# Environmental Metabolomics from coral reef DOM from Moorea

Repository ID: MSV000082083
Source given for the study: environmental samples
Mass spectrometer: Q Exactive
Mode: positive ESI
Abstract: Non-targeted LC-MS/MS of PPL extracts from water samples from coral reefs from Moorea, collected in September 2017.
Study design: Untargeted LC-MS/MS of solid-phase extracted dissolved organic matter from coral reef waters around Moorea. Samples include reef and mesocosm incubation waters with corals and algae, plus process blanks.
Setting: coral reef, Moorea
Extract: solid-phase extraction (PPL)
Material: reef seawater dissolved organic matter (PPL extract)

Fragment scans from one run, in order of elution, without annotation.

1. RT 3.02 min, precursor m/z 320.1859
178.0865 1
239.0911 1
274.1112 1
274.1459 1
285.0978 2
302.1025 2
302.1480 2
302.1757 2
303.1347 2
320.1860 100

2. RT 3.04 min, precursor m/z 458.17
313.1064 32
331.1181 37
345.0970 36
359.1122 52
377.1239 60
387.1042 41
395.1385 39
405.1181 73
423.1319 100
441.1458 36

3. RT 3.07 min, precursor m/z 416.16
289.1070 40
317.1015 43
317.1385 32
335.1125 62
345.0973 30
353.1238 44
363.1072 76
363.1450 36
381.1176 100
399.1274 41

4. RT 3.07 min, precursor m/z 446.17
319.1165 33
329.1018 28
333.0955 37
347.1123 70
365.1230 72
375.1056 57
383.1358 36
393.1182 100
411.0883 27
411.1324 93

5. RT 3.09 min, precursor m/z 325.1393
136.0757 97
153.1023 67
159.0916 30
218.1181 25
262.1069 30
278.1384 46
307.1280 57
307.1656 26
308.1133 25
325.1394 100

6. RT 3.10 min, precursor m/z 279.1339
149.0235 8
233.1315 7
234.1125 6
235.1443 5
243.1149 4
247.1080 10
261.1234 28
261.1601 8
262.1072 8
279.1345 100

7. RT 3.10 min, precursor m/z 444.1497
317.1018 41
335.1115 39
345.0987 48
345.1301 44
363.1076 81
381.1164 54
391.0960 62
391.1465 61
409.1065 100
427.1193 47

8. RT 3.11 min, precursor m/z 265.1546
124.0761 2
219.1496 17
229.1354 2
247.1127 5
247.1441 66
265.1544 100

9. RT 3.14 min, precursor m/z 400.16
273.1124 33
301.1073 43
319.1179 65
337.1290 37
347.1128 82
347.1498 25
365.0859 33
365.1237 100
383.1365 57
400.1583 38

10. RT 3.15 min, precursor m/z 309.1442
160.0758 15
162.0915 12
202.1226 18
230.1177 26
247.1443 41
248.1282 13
263.1386 11
265.1545 67
291.1334 34
309.1445 100

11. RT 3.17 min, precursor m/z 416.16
289.1070 29
317.1018 44
335.1123 59
345.0967 33
345.1338 28
353.1233 41
363.1073 74
363.1451 29
381.1174 100
399.1267 35

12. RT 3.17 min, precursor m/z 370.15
289.1076 44
307.1183 41
317.1019 41
317.1385 30
334.1303 38
335.1133 76
352.1018 39
352.1384 51
353.1239 100
370.1510 59

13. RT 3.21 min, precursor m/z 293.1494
122.0600 3
136.0758 4
147.0915 7
231.1498 4
247.1463 3
261.1235 7
275.1030 6
275.1389 17
276.1233 3
293.1501 100

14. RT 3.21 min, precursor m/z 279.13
147.0917 100
149.0235 5
203.1182 4
216.1019 5
233.1309 7
234.1121 4
247.1077 11
261.1237 21
261.1599 6
262.1075 4

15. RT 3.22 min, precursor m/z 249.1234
123.0805 9
155.1067 6
160.0760 3
162.0914 4
177.1026 3
185.1075 14
203.1203 3
213.1029 4
231.1130 39
249.1238 100

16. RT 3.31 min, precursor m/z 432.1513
305.1013 42
333.0964 67
333.1334 58
351.1072 90
361.1299 58
369.1169 58
379.0976 74
379.1437 66
397.1071 100
397.1509 44

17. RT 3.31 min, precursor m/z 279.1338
147.0917 100
203.1179 5
229.0974 4
247.1077 13
261.1234 8
279.1343 30

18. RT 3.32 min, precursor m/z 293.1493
243.1132 3
244.0968 3
247.1457 4
248.1278 3
257.1276 3
261.1241 5
275.1023 5
275.1389 22
276.1228 3
293.1502 100

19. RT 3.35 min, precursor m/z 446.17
301.1070 33
319.1177 31
329.1016 33
333.0963 32
347.1128 55
351.1081 30
365.1232 71
375.1071 46
393.1158 72
411.1295 100

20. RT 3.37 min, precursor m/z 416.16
289.1069 36
317.1022 58
317.1390 33
335.1126 75
353.1235 47
363.1071 66
363.1454 41
381.1178 100
381.1565 37
399.1245 37

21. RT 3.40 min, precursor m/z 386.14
287.1276 38
305.1017 57
323.1126 57
333.0964 54
333.1333 69
350.1246 51
351.1075 100
351.1447 68
368.1306 46
369.1181 70

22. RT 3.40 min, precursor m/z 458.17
331.1180 39
345.0979 34
359.1123 60
363.1087 29
377.1234 70
387.1018 38
395.1364 39
405.1144 79
423.1282 100
441.1396 35

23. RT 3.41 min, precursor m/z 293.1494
150.0914 5
229.1357 5
233.1297 7
247.1442 7
249.1240 4
258.1125 8
261.1234 7
275.1390 51
276.1225 9
293.1501 100

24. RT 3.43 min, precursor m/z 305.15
244.1186 3
245.1296 6
259.1053 3
259.1413 3
261.1610 3
270.1055 5
273.1231 45
287.1009 3
287.1390 9
305.1502 100

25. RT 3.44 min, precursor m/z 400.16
273.1126 25
301.1073 34
319.1180 57
329.1013 25
329.1387 25
337.1289 45
347.1127 67
347.1499 25
365.1235 100
383.1336 61

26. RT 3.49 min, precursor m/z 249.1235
175.0870 3
187.1240 2
188.1072 12
189.1026 18
190.1100 14
203.1180 63
205.1338 8
214.0864 6
231.1134 16
249.1241 100

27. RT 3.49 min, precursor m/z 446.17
301.1067 31
319.1175 43
347.1124 61
365.1230 89
375.1030 53
375.1490 33
383.1360 31
393.1162 84
393.1571 31
411.1278 100

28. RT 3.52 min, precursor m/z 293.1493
231.1499 4
233.1303 3
247.1448 15
248.1280 3
249.1595 4
257.1293 6
261.1235 13
275.1392 35
276.1228 4
293.1500 100

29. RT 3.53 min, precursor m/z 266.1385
85.0286 6
194.1175 11
202.1225 5
206.0811 3
222.1140 4
230.1174 15
234.1119 5
248.0899 5
248.1278 38
266.1392 100

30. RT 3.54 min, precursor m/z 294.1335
230.1177 19
248.1279 12
258.1113 4
276.1224 100
294.1332 63

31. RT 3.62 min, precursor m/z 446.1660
301.1068 46
319.1176 50
347.1125 62
351.1075 43
365.1232 100
383.1336 62
393.1140 85
393.1653 46
411.1253 95
429.1326 43

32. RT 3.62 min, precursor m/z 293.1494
138.0916 5
202.1231 4
204.1384 4
230.1176 5
247.1464 6
248.1278 10
261.1236 9
275.1390 29
276.1232 5
293.1500 100

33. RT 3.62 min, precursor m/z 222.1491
99.0441 6
106.0651 5
108.0808 15
122.0964 6
150.0914 28
179.1065 8
194.1172 5
194.1539 6
204.1383 15
222.1490 100

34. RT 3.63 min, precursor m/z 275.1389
174.0789 3
189.1387 13
231.1494 100
257.1285 20
275.1390 29

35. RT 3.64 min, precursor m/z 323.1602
221.0943 5
245.1281 12
273.1233 52
287.1369 8
291.0973 6
291.1339 16
305.1106 13
305.1489 53
306.1353 7
323.1602 100

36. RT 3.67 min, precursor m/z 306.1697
96.0808 8
205.0868 2
228.1385 5
256.1335 8
260.1649 4
262.1806 2
274.1442 16
288.1248 3
288.1596 14
306.1701 100

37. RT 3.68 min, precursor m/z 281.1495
96.0807 6
122.0601 6
124.0758 14
208.1333 9
221.1307 6
231.1133 8
249.1235 24
253.1548 9
263.1389 9
281.1496 100

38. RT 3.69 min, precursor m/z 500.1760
355.1183 34
373.1277 29
383.1133 32
401.1188 39
419.1345 62
429.1152 28
437.1434 31
447.1200 57
465.1367 100
483.1510 40

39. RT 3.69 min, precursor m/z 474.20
329.1018 45
375.1050 55
375.1462 69
393.1129 100
393.1561 45
403.1427 55
421.1116 70
421.1519 54
439.1135 94
439.1666 48

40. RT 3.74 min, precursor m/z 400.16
273.1125 30
301.1071 49
301.1437 34
319.1177 64
337.1283 52
347.1127 67
347.1498 40
365.1234 100
365.1609 60
383.1327 64

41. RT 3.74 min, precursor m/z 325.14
81.0337 11
99.0441 9
173.0960 8
191.0817 100
275.1027 13
293.1131 12
307.1288 57
307.1641 10
308.1131 10
325.1385 45

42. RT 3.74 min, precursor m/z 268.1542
86.0965 7
116.1070 6
123.0805 8
136.0394 8
151.0391 8
180.1384 9
190.1228 5
208.1332 14
250.1077 6
268.1550 100

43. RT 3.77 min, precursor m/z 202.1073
96.0444 12
100.0393 18
100.0757 11
114.0550 15
128.0706 29
142.0863 100
156.0656 10
160.0970 66
170.0812 30
202.1072 9

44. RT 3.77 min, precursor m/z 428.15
329.1019 48
329.1384 41
347.1126 53
347.1495 43
365.1236 48
375.1063 52
375.1448 66
393.1172 100
393.1564 64
411.1218 56

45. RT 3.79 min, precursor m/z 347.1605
241.0974 19
242.1049 6
255.1136 4
283.1072 6
287.1385 5
315.1335 100
347.1604 36

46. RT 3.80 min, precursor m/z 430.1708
303.1227 36
321.1342 27
331.1179 63
335.1125 35
349.1288 71
359.1126 36
367.1399 40
377.1235 76
395.1339 100
413.1455 36

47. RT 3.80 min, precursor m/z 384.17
257.1172 25
285.1121 34
303.1228 62
321.1346 37
331.1180 57
331.1543 31
349.1291 100
366.1203 32
366.1609 29
367.1400 75

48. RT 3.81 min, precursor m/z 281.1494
85.0287 13
122.0602 9
124.0760 10
208.1333 10
231.1134 24
236.1285 12
249.1237 75
253.1551 10
263.1390 9
281.1502 100

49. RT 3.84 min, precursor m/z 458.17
359.1122 49
359.1498 49
377.1218 70
377.1659 37
387.1486 36
395.1326 51
405.1107 68
405.1560 44
423.1232 100
441.1333 37

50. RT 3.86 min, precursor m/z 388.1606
261.1126 28
289.1075 45
293.1026 30
307.1176 63
325.1288 49
335.1125 73
335.1495 45
353.1236 100
353.1603 28
371.1322 40

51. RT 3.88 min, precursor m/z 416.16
289.1071 38
317.1022 42
317.1385 39
335.1124 73
345.1338 45
353.1235 54
363.1071 70
363.1450 75
381.1179 100
381.1561 54

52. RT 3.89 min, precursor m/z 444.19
299.1279 38
317.1389 40
345.1339 61
363.1070 52
363.1445 63
373.1285 53
391.1001 40
391.1420 100
409.1105 47
409.1555 96

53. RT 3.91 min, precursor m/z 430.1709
119.0705 60
141.0547 84
205.1069 88
331.1174 53
349.1285 82
359.1123 41
367.1393 45
377.1231 84
395.1336 100
413.1446 42

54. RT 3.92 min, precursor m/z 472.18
345.1341 40
359.1131 45
373.1284 69
391.1411 76
401.1168 45
409.1590 35
419.1303 93
437.1483 100
447.3475 36
455.1616 42

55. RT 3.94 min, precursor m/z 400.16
273.1141 44
301.1090 46
301.1453 34
319.1200 77
337.1311 65
347.1149 61
347.1522 57
365.1257 100
365.1633 51
383.1310 69

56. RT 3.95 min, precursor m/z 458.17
331.1180 40
359.1122 56
359.1506 43
363.1048 38
377.1215 72
395.1324 49
405.1094 68
405.1556 51
423.1224 100
441.1334 52

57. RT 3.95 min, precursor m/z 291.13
124.0758 31
200.1081 6
215.1183 28
228.1020 8
245.1288 100
246.1125 11
259.1080 16
273.1236 44
274.1071 21
291.1339 88

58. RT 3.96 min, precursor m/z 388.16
289.1063 42
293.1011 37
307.1164 63
325.1273 53
326.0207 45
335.1115 70
335.1484 40
353.1225 100
371.0439 78
371.1308 45

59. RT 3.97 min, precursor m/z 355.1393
189.0908 46
231.1012 55
245.1168 61
273.1125 63
291.1240 85
319.1186 80
323.1235 61
337.0849 79
337.1324 100
338.1258 63

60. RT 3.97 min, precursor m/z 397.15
227.1070 46
269.1178 51
315.1231 72
319.1212 49
333.1348 71
361.1283 67
365.1330 46
379.1449 100
380.1338 53
397.1546 99

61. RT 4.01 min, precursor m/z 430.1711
285.1122 28
303.1223 33
331.1173 47
335.1123 28
349.1288 73
359.1111 29
367.1389 36
377.1229 68
395.1333 100
413.1436 34

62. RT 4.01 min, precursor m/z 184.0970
110.0601 10
124.0758 100
138.0915 24
166.0864 27
166.1229 3
184.0972 57

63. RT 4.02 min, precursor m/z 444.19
303.1230 38
317.1389 45
331.1178 47
345.1337 83
363.1071 51
363.1445 72
373.1286 58
391.1411 96
409.1111 57
409.1504 100

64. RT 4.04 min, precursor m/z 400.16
301.1069 36
301.1431 27
319.1177 59
319.1543 29
337.1281 57
347.1127 59
347.1497 49
365.1233 100
365.1613 42
383.1346 58

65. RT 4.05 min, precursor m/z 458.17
331.1174 40
359.1121 46
359.1498 49
363.1078 44
377.1210 78
395.1319 51
405.1095 71
405.1644 62
423.1223 100
441.1320 41

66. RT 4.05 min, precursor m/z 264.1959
98.0965 7
107.0856 4
121.1013 17
123.1169 3
124.1122 9
149.0962 5
167.1069 4
220.2064 2
232.1449 14
264.1959 100

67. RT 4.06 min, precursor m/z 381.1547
215.1064 40
229.1225 46
257.1178 51
299.1284 69
317.1045 40
317.1404 62
345.1363 63
349.1399 78
363.1509 100
364.1397 46

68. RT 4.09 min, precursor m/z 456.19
315.1227 40
329.1392 34
357.1339 57
375.1468 58
385.1253 36
393.1608 40
403.1394 83
421.1078 35
421.1546 100
439.1685 51

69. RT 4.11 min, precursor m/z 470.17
371.1088 45
371.1511 59
389.1189 74
399.1448 47
407.1303 56
417.1159 61
417.1649 69
435.1197 100
435.1823 47
453.1322 51

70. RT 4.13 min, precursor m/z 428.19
329.1384 55
347.1124 58
347.1497 55
365.1234 58
375.1062 54
375.1448 83
393.1171 100
393.1562 91
411.1190 54
411.1683 38

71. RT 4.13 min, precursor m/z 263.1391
96.0809 3
110.0602 4
124.0760 2
152.0708 13
189.0671 2
219.1502 3
231.1148 2
245.1284 6
246.1132 2
263.1394 100

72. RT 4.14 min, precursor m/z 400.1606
301.1071 37
301.1435 35
319.1173 66
329.1385 31
337.1284 58
347.1123 54
347.1497 49
365.1233 100
365.1607 48
383.1314 70

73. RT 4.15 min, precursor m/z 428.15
329.1390 62
347.1123 71
347.1497 72
357.1341 45
365.1213 57
375.1059 52
375.1444 86
393.1167 95
393.1561 100
411.1285 56

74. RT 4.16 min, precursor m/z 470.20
371.1096 51
389.1167 67
389.1681 60
399.1476 49
407.1278 62
417.1175 75
417.1652 68
435.1159 100
435.1793 82
453.1309 57

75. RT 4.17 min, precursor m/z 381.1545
215.1064 53
229.1221 49
257.1177 49
299.1288 62
317.1396 65
345.1353 70
349.1397 94
363.1093 49
363.1510 100
364.1406 57

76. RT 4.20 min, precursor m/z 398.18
299.1275 37
317.1387 59
335.1124 41
335.1497 38
345.1336 62
363.1065 50
363.1450 100
381.1172 39
381.1562 65
398.1795 58

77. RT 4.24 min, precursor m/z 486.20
299.1285 33
345.1336 32
369.1311 31
373.1287 36
387.1455 64
405.1602 54
415.1360 54
433.1541 80
451.1660 100
469.1805 33

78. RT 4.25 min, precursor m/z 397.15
273.1125 77
287.1284 69
301.1080 64
315.1232 91
333.1344 96
361.1271 95
365.1319 67
379.1400 100
380.1329 73
397.1522 88

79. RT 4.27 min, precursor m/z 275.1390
122.0602 18
159.1169 9
161.0960 7
187.1110 6
188.1072 11
202.1227 6
204.1386 16
230.1178 30
232.1330 8
275.1392 100

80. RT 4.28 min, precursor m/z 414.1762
273.1122 32
287.1278 31
301.1070 30
315.1226 49
333.1333 63
343.1177 30
351.1445 37
361.1283 76
379.1393 100
397.1506 53

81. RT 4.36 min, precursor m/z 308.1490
148.0956 3
216.1020 4
230.1177 30
234.1128 5
244.0967 5
258.1126 8
262.1436 11
276.1231 16
290.1386 100
308.1490 84

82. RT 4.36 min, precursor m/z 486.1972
327.1221 35
341.1390 38
359.1483 34
373.1291 37
387.1454 52
391.1423 39
405.1569 56
415.1349 40
433.1505 88
451.1661 100

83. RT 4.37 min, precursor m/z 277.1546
120.0809 13
130.0864 30
147.1171 6
157.0764 11
161.1326 6
190.1228 16
204.1385 12
232.1335 74
259.1442 8
277.1555 100

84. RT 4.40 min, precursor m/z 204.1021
75.0443 18
130.0652 100
204.1021 51

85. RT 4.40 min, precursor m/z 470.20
343.1537 45
371.1490 67
389.1161 66
389.1646 67
399.1441 59
407.1280 55
417.1591 100
435.1251 83
435.1758 99
447.3465 44

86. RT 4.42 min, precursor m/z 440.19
299.1279 37
341.1390 47
359.1119 37
359.1499 72
377.1643 34
387.1450 74
405.1167 58
405.1603 100
423.1262 40
423.1750 61

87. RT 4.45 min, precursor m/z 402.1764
275.1280 30
289.1074 29
303.1224 39
307.1175 31
321.1334 57
331.1174 27
339.1443 41
349.1282 73
367.1391 100
385.1514 34

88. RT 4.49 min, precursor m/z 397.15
173.0964 57
227.1072 65
273.1128 68
287.1281 80
301.1075 61
315.1231 86
333.1345 100
351.1440 63
361.1260 83
379.1378 100

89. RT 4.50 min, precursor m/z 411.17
227.1063 62
241.1221 61
301.1436 67
329.1383 100
347.1133 65
347.1502 90
375.1448 85
379.1472 66
393.1610 100
411.1671 91

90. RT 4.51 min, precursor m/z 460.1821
319.1176 52
347.1119 58
361.1269 59
365.1230 57
379.1396 100
389.1656 55
393.1148 55
397.1492 50
407.1286 98
425.1401 76

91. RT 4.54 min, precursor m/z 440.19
341.1385 61
359.1122 38
359.1498 86
377.1188 37
377.1645 40
387.1454 75
405.1166 57
405.1596 100
423.1252 37
423.1742 70

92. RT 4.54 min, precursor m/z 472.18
331.1184 48
345.1334 52
373.1251 53
373.1684 48
377.1237 53
391.1362 78
401.1647 44
419.1258 90
419.1746 51
437.1392 100

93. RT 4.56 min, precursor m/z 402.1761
289.1069 33
303.1223 54
307.1175 45
321.1333 62
331.1172 40
339.1438 56
349.1281 79
349.1656 34
367.1387 100
385.1504 40

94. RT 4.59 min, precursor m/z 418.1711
277.1071 44
291.1230 48
305.1016 62
319.1178 54
323.1124 70
337.1279 96
355.1393 61
365.1225 89
365.1608 48
383.1310 100

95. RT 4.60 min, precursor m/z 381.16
229.1220 44
257.1167 48
271.1332 44
299.1280 56
303.1252 40
317.1393 57
345.1338 63
349.1381 59
363.1474 87
381.1583 100

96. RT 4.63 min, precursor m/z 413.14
289.1074 58
317.1025 59
331.1230 64
331.1534 74
349.1290 100
377.1174 62
377.1647 60
378.1188 74
378.1676 65
395.1274 63

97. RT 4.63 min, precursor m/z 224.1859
117.0910 12
131.1067 100
207.1591 31

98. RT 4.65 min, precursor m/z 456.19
315.1227 35
329.1386 38
343.1175 31
357.1332 51
375.1442 71
393.1562 37
403.1351 71
421.1501 100
439.1616 45
456.1862 30

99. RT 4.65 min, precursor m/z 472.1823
373.1229 51
373.1699 54
391.1362 86
401.1653 50
409.1498 50
419.1226 72
419.1811 71
437.1366 100
440.1296 53
455.3494 71

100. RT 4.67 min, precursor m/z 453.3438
100.1122 24
182.1541 7
209.1651 25
210.1490 22
226.1915 9
326.2799 5
336.2283 9
435.1702 3
435.3334 35
453.3439 100
